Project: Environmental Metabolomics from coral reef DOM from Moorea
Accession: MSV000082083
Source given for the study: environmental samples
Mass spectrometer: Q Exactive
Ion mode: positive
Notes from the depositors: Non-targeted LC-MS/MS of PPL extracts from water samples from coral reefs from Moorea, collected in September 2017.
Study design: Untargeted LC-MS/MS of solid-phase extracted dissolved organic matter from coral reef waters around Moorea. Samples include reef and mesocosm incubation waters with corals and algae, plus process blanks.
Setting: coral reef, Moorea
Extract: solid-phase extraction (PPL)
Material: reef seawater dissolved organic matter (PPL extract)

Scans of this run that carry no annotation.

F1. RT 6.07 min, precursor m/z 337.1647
Major, above 10% of base peak	93.070 119.086 145.101 157.101 171.117 173.096 185.096 185.133 187.112 189.091 199.112 203.106 213.127 217.086 217.122 231.138 241.122 245.117 245.153 259.133 273.149 287.128 291.159 301.143 305.145 319.154 319.191 337.164

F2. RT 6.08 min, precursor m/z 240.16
Minor, below 10%	110.060 133.101 136.076 161.084 184.097
Major, above 10% of base peak	165.128 176.107 191.107 208.133 240.157

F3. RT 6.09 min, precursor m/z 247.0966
Minor, below 10%	107.049 117.091 131.086 145.065 219.102 233.081
Major, above 10% of base peak	113.060 121.028 135.081 159.081 187.076 188.083 215.071 247.097

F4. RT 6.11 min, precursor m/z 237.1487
Minor, below 10%	81.070 93.070 99.044 105.070 107.085 109.065 117.070 119.086 121.065 121.101 131.086 133.101 135.080 137.060 139.075 144.093 149.096 151.075 161.096 163.075 173.133 177.091 177.127 201.127 219.138
Major, above 10% of base peak	159.117 181.086 237.149

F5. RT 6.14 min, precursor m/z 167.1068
Minor, below 10%	81.070 93.070 149.096
Major, above 10% of base peak	79.054 84.960 85.029 107.086 109.065 117.070 135.080 167.107

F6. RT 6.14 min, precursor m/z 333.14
Minor, below 10%	107.087 149.096 157.101 171.117 188.107 213.127 214.086 216.102 227.119 228.091 229.099 241.098 241.123 256.097 269.154 273.146 287.132 287.164 288.123 315.130
Major, above 10% of base peak	240.089 255.114 259.109 273.123 283.108 301.118 315.159 333.140

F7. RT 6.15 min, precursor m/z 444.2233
Major, above 10% of base peak	89.060 101.060 133.086 215.107 261.112 271.133 281.113 285.148 289.108 303.123 317.138 331.117 331.155 345.135 345.166 349.128 349.165 359.149 363.144 363.182 377.117 377.164 381.151 391.129 391.180 395.127 409.140 409.197

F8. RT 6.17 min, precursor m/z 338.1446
Minor, below 10%	111.008 306.242
Major, above 10% of base peak	129.018 185.081 203.091

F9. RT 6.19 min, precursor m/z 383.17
Major, above 10% of base peak	107.086 109.065 135.081 157.101 159.081 159.117 161.096 173.096 175.112 189.091 199.112 203.107 213.092 217.122 227.107 241.123 245.117 259.133 273.148 287.128 301.144 305.138 319.154 347.149 348.151 365.161 366.158 383.169

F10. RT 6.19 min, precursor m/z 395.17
Major, above 10% of base peak	107.086 109.065 119.086 157.101 171.117 173.096 177.091 183.117 211.112 215.108 229.123 239.107 243.138 253.123 257.117 271.133 277.119 285.149 289.143 299.128 313.143 317.139 331.159 359.149 363.144 363.216 377.160 395.171

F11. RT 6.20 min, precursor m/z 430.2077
Major, above 10% of base peak	89.060 99.044 173.096 203.107 215.108 229.123 243.102 261.113 271.133 275.128 285.112 289.143 299.128 303.122 317.139 321.134 331.154 335.149 345.133 349.128 349.165 353.160 363.145 367.177 377.159 381.155 395.172 413.186

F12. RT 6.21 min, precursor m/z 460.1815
Minor, below 10%	109.065 251.090 287.128 301.143 315.122 329.138 365.121 375.145 411.170
Major, above 10% of base peak	103.039 113.024 115.039 117.055 135.065 149.024 157.050 171.065 175.061 193.050 207.065 277.128 347.150 365.159 379.179 393.155 407.171 425.144 447.349

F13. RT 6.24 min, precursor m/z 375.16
Major, above 10% of base peak	81.070 95.049 107.086 109.065 119.086 123.081 133.101 135.080 145.101 149.097 157.101 173.096 209.133 241.098 268.097 269.092 283.107 283.133 283.169 298.106 301.117 308.121 311.099 311.162 315.131 329.175 343.125 357.170

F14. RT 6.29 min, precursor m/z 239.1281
Major, above 10% of base peak	83.049 85.029 93.070 95.086 97.065 107.086 109.065 109.101 111.044 113.096 121.065 125.096 133.101 135.080 137.096 139.075 151.112 153.091 155.107 161.096 163.076 179.107 181.086 193.122 197.117 203.107 221.117 239.128

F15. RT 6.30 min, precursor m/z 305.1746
Major, above 10% of base peak	81.070 93.070 95.086 105.070 121.065 123.081 129.018 135.081 143.086 151.075 157.101 163.076 177.091 185.096 185.132 195.066 199.112 199.148 203.034 213.128 227.091 227.143 245.154 255.138 273.149 277.179 287.164 305.175

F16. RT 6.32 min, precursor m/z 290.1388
Minor, below 10%	107.086 121.065 135.044 135.081 151.076 153.091 169.086 177.092 181.086 183.117 191.070 209.117 213.112 216.102 255.124
Major, above 10% of base peak	129.055 133.028 163.076 195.102 209.097 211.112 223.097 227.107 241.107 255.102 258.112 273.112 290.141

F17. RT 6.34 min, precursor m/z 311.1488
Major, above 10% of base peak	81.070 93.070 95.086 107.086 109.101 113.060 119.086 121.065 121.101 133.101 145.101 173.096 187.112 191.107 201.091 205.123 215.107 219.100 233.117 237.167 247.107 247.133 251.127 261.112 265.143 279.121 293.138 311.147

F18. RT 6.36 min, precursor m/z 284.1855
Minor, below 10%	86.097 153.091 171.102
Major, above 10% of base peak	107.086 125.096

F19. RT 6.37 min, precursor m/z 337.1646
Major, above 10% of base peak	93.070 119.086 121.101 133.101 145.101 157.101 161.096 171.117 173.096 175.112 185.133 187.112 189.091 199.112 203.107 213.127 217.123 231.101 231.138 241.123 245.117 245.154 259.133 273.148 291.159 301.143 319.154 337.164

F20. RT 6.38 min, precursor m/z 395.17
Major, above 10% of base peak	107.086 109.065 123.080 157.102 171.117 173.096 201.091 211.112 213.128 215.107 229.123 239.108 243.138 245.092 257.117 271.133 273.087 285.149 289.143 299.128 305.112 317.139 331.154 345.134 359.148 363.148 377.156 395.171

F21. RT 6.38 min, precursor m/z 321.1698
Major, above 10% of base peak	95.049 107.086 109.101 119.086 133.101 145.101 157.101 159.080 159.117 171.117 173.096 183.116 187.112 201.091 201.127 215.107 215.143 229.122 243.101 243.138 257.154 261.149 275.132 275.163 285.148 303.123 303.159 321.170

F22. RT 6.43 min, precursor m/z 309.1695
Major, above 10% of base peak	105.070 119.086 131.086 133.101 143.086 145.101 149.060 157.101 159.117 171.117 173.096 177.091 185.133 187.112 187.148 189.091 191.107 199.148 217.086 227.143 229.159 231.102 235.097 245.154 249.112 255.138 273.148 291.159

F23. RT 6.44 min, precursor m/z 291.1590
Major, above 10% of base peak	105.070 107.086 119.086 131.086 133.101 143.086 145.101 157.101 159.117 171.117 173.096 185.096 185.133 191.107 199.148 210.100 213.128 217.086 227.143 231.102 231.138 245.154 249.112 255.138 256.105 273.149 274.116 291.159

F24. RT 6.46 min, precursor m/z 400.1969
Minor, below 10%	241.123 263.128 273.149 277.143 289.167 291.123 291.158 315.123 347.186
Major, above 10% of base peak	99.081 101.060 117.055 204.175 227.108 245.118 259.133 273.112 287.128 301.143 305.138 319.154 323.149 333.133 337.164 347.149 351.144 365.159 383.172

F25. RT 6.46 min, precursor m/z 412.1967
Major, above 10% of base peak	117.055 173.097 215.107 225.128 229.122 257.118 271.133 285.112 285.148 289.144 299.128 299.164 303.159 313.143 317.139 327.123 331.154 331.191 335.149 345.134 349.165 359.149 359.187 363.144 377.160 377.199 395.170 412.195

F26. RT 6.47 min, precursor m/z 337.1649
Major, above 10% of base peak	109.065 119.086 133.101 143.086 145.101 157.101 159.117 161.096 171.117 185.097 185.132 199.112 213.128 217.086 217.122 227.107 231.138 241.123 245.117 245.153 259.133 273.149 277.143 287.128 291.159 301.143 319.154 337.164

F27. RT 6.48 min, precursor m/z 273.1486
Major, above 10% of base peak	93.070 105.070 107.086 119.086 121.065 131.086 135.081 143.086 145.101 155.085 157.101 163.075 169.101 171.117 173.096 177.091 183.117 185.096 189.091 195.101 199.148 209.096 209.133 223.097 227.143 245.153 255.138 273.148

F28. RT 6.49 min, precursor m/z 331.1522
Minor, below 10%	83.049 93.070 95.086 105.070 107.086 109.065 119.086 133.101 135.081 145.101 147.081 157.102 161.096 165.091 171.117 183.117 185.132 193.086 203.107 211.113 225.128 225.149 239.145 285.149 285.186 313.145 313.180
Major, above 10% of base peak	331.153

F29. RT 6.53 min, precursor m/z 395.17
Major, above 10% of base peak	107.086 109.065 119.086 133.101 157.101 159.081 161.096 173.097 201.091 211.113 215.108 229.123 239.107 243.138 257.118 271.133 285.149 289.144 299.128 299.164 303.159 317.139 331.154 345.133 359.146 363.142 377.160 395.166

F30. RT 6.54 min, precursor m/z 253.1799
Minor, below 10%	81.070 93.070 95.049 97.065 105.070 109.065 123.080 125.096 135.080 147.117 151.112 161.096 189.128 191.143 193.086 217.159 235.134
Major, above 10% of base peak	107.086 119.086 133.101 151.076 153.091 175.112 179.107 193.122 197.117 235.169 253.180
